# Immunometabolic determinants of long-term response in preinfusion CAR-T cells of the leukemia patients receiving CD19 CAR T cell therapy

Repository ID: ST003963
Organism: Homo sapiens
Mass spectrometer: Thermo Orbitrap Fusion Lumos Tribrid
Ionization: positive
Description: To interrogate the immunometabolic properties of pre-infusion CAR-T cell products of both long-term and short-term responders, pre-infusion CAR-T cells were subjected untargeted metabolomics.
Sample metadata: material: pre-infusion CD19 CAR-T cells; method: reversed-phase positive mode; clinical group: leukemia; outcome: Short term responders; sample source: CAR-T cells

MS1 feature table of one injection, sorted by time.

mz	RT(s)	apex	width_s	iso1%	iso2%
111.0201	497	7.8e5	16	-	-
460.2697	497	7.7e5	4	33	-
281.1383	497	4.7e5	5	19	-
473.2649	497	4.1e5	3	28	-
259.2088	497	3.1e5	31	-	-
851.3979	497	3.0e5	6	58	-
397.2010	497	2.0e5	5	-	-
195.1016	497	1.8e5	7	-	-
488.3011	497	1.7e5	3	-	-
119.0855	497	1.0e6	5	11	-
116.0525	497	9.8e5	4	-	-
432.2593	497	9.6e5	4	22	-
135.0803	497	2.9e5	7	-	-
502.2935	497	2.6e5	4	-	-
295.2270	499	4.8e5	5	20	-
288.2534	499	2.5e5	3	-	-
378.2124	499	7.9e5	2	-	-
736.4478	499	2.5e5	2	-	-
335.2196	499	2.5e5	5	-	-
149.0597	499	2.2e5	3	-	-
131.1178	500	7.5e5	6	-	-
170.0964	501	1.7e5	3	-	-
178.2858	501	4.4e5	6	-	-
303.8840	502	9.8e5	9	-	-
123.0553	502	9.4e5	9	-	-
426.3582	502	4.6e5	3	27	-
110.0199	502	9.1e5	4	-	-
169.9772	502	6.6e5	9	-	-
287.8889	502	5.5e5	3	-	-
128.9507	502	4.4e5	11	-	-
137.9874	502	4.0e5	11	-	-
122.9640	502	3.2e5	4	-	-
159.9691	502	3.1e5	5	-	-
111.9683	502	2.7e5	5	-	-
131.9742	502	2.4e5	5	-	-
226.9751	502	2.0e5	4	-	-
126.9719	502	2.0e5	9	-	-
140.9957	502	1.7e5	13	-	-
182.9853	503	1.5e6	5	-	-
299.9129	503	3.1e5	9	-	-
138.9952	503	3.0e5	5	-	-
392.2546	503	5.5e5	3	-	-
100.5099	503	3.5e5	13	-	-
158.9613	504	1.3e6	16	-	-
492.8167	504	9.3e5	3	10	-
512.8225	504	8.7e5	3	-	-
186.9564	504	5.0e5	19	-	-
149.9561	504	4.5e5	3	-	-
535.8386	504	2.9e5	2	-	-
471.7960	504	2.9e5	3	-	-
570.7132	504	2.3e5	3	-	-
116.0525	505	1.5e6	9	-	-
342.3368	505	7.6e5	2	16	-
326.3783	505	4.5e5	2	-	-
367.2456	505	2.7e5	7	-	-
335.2403	505	1.9e5	14	-	-
327.2532	505	1.8e5	12	-	-
184.9857	506	7.2e5	11	-	-
141.9833	506	6.4e5	16	-	-
112.0178	506	5.9e5	22	-	-
178.2856	506	5.9e5	6	-	-
223.9885	506	4.7e5	14	-	-
408.7876	506	3.9e5	6	-	-
449.8144	506	3.9e5	9	-	-
186.9811	506	3.0e5	12	-	-
306.8927	506	2.2e5	8	-	-
304.8926	506	2.1e5	6	-	-
328.9155	506	2.1e5	7	-	-
236.9388	506	2.1e5	11	-	-
270.8867	506	2.0e5	10	-	-
111.9843	506	1.9e5	10	-	-
123.0552	506	9.0e5	3	-	-
154.9669	506	2.0e5	11	-	-
140.0817	507	1.1e6	2	-	-
131.1178	507	6.5e5	13	-	-
197.1034	507	1.7e5	4	-	-
111.0915	507	5.8e5	4	-	-
195.9935	507	4.8e5	4	-	-
468.3087	507	3.5e5	4	-	-
309.3266	507	2.4e5	3	-	-
172.9773	507	2.0e5	4	-	-
178.2829	508	6.8e5	3	-	-
453.1678	508	5.3e5	3	28	-
358.3682	508	3.4e5	3	-	-
432.2385	508	2.7e5	2	-	-
460.2699	508	1.8e5	3	-	-
122.0964	508	1.5e6	7	-	-
430.3893	508	1.5e6	3	25	-
118.0862	508	1.3e6	23	-	-
295.2270	508	4.4e5	3	-	-
200.2010	509	6.6e5	3	14	-
492.8166	509	6.3e5	2	-	-
223.0638	509	3.7e5	5	-	-
309.2791	509	2.0e5	4	-	-
477.1803	509	1.8e5	3	-	-
165.9828	510	1.0e6	2	-	-
293.1749	511	1.7e5	5	-	-
526.2931	512	4.1e5	3	31	-
618.3483	512	2.4e5	3	-	-
219.1955	513	2.1e5	4	-	-
122.0964	514	1.4e6	7	-	-
123.0552	514	8.6e5	4	10	-
178.2860	514	5.7e5	3	-	-
817.5772	514	1.8e5	13	-	-
612.6279	514	1.1e6	17	-	-
369.1828	514	8.2e5	3	25	-
800.6471	514	7.4e5	42	-	-
139.9878	514	7.4e5	4	-	-
627.5350	514	5.6e5	17	46	30
353.2508	514	3.8e5	13	22	-
123.0804	514	3.2e5	48	-	-
611.6245	514	2.8e5	12	-	-
614.6434	514	2.5e5	4	-	-
546.3538	514	2.4e5	11	31	-
313.1201	514	2.0e5	2	-	-
799.6427	514	1.9e5	13	-	-
360.3626	515	1.2e6	3	31	-
325.2011	515	4.5e5	3	-	-
355.2301	515	2.3e5	21	-	-
502.2933	515	7.4e5	3	33	-
361.2740	515	1.8e5	3	-	-
111.0916	516	1.0e6	8	-	-
126.1025	516	9.3e5	9	-	-
139.9878	517	7.8e5	4	-	-
124.0523	518	9.5e5	10	-	-
428.3737	518	8.4e5	2	30	-
225.2034	518	1.7e5	13	-	-
327.0783	518	4.8e5	3	-	-
494.3239	518	2.1e5	18	-	-
113.0708	519	7.3e5	3	-	-
111.0916	520	1.1e6	3	-	-
111.0201	520	7.6e5	6	-	-
178.2837	520	6.1e5	5	-	-
446.2752	520	3.1e5	3	29	-
429.2484	520	4.1e5	3	-	-
625.4325	521	2.2e5	3	40	-
139.9878	522	9.8e5	3	-	-
243.2021	522	2.0e5	7	-	-
111.0915	522	9.3e5	2	-	-
297.2427	522	8.1e5	3	21	-
110.0712	522	6.6e5	7	-	-
279.2319	522	5.6e5	4	-	-
528.3088	522	3.7e5	3	-	-
603.4194	522	3.0e5	4	-	-
581.4061	522	2.1e5	4	85	-
179.0928	523	5.8e5	4	-	-
161.0821	523	3.4e5	3	-	-
197.1034	523	2.9e5	9	-	-
137.0821	523	2.6e5	3	-	-
167.0928	523	1.8e5	4	-	-
148.0870	523	1.7e5	7	-	-
139.9878	523	7.1e5	6	-	-
544.3402	523	3.9e5	4	28	-
243.2034	523	2.8e5	30	-	-
311.2220	523	2.4e5	3	-	-
113.0708	524	1.1e6	4	-	-
163.0977	524	7.8e5	4	-	-
136.0868	524	4.6e5	4	-	-
138.1025	524	3.6e5	10	-	-
202.1084	524	2.9e5	10	-	-
138.0661	524	2.8e5	4	-	-
559.3930	524	2.2e5	3	70	-
166.0974	524	2.0e5	7	-	-
152.0819	524	1.7e5	11	-	-
123.0552	524	8.1e5	3	-	-
131.1178	524	6.8e5	9	-	-
122.0964	525	1.4e6	3	-	-
110.0712	525	6.8e5	2	-	-
537.3799	525	3.6e5	4	59	-
117.0521	525	1.8e5	27	-	-
118.0862	526	1.2e6	8	7	-
605.5509	526	5.3e5	12	-	-
515.3666	526	4.2e5	3	72	-
705.5866	526	3.4e5	21	-	-
200.2010	526	3.4e5	3	-	-
791.5631	526	3.2e5	8	-	-
123.0803	526	3.1e5	7	-	-
614.6433	526	2.3e5	12	-	-
603.5351	526	2.3e5	8	-	-
493.3538	526	4.6e5	3	56	-
520.3398	526	4.4e5	4	-	-
399.1935	526	2.9e5	3	-	-
676.5472	526	2.7e5	33	-	-
282.2793	526	2.4e5	4	-	-
727.6316	526	2.3e5	19	-	-
904.5905	526	1.9e5	5	-	-
258.2249	526	1.8e5	6	-	-
269.2111	527	2.1e5	7	-	-
131.1178	527	6.3e5	14	-	-
554.2879	527	3.0e5	3	-	-
243.1950	528	1.2e6	38	-	-
267.1721	528	4.5e5	4	-	-
471.3403	528	3.8e5	3	40	-
241.2100	528	2.8e5	7	-	-
126.1025	529	1.2e6	7	-	-
178.2848	529	7.8e5	6	-	-
128.1182	529	7.6e5	13	-	-
790.5594	529	7.1e5	21	-	-
122.0713	529	6.7e5	13	-	-
632.3647	529	6.1e5	3	36	-
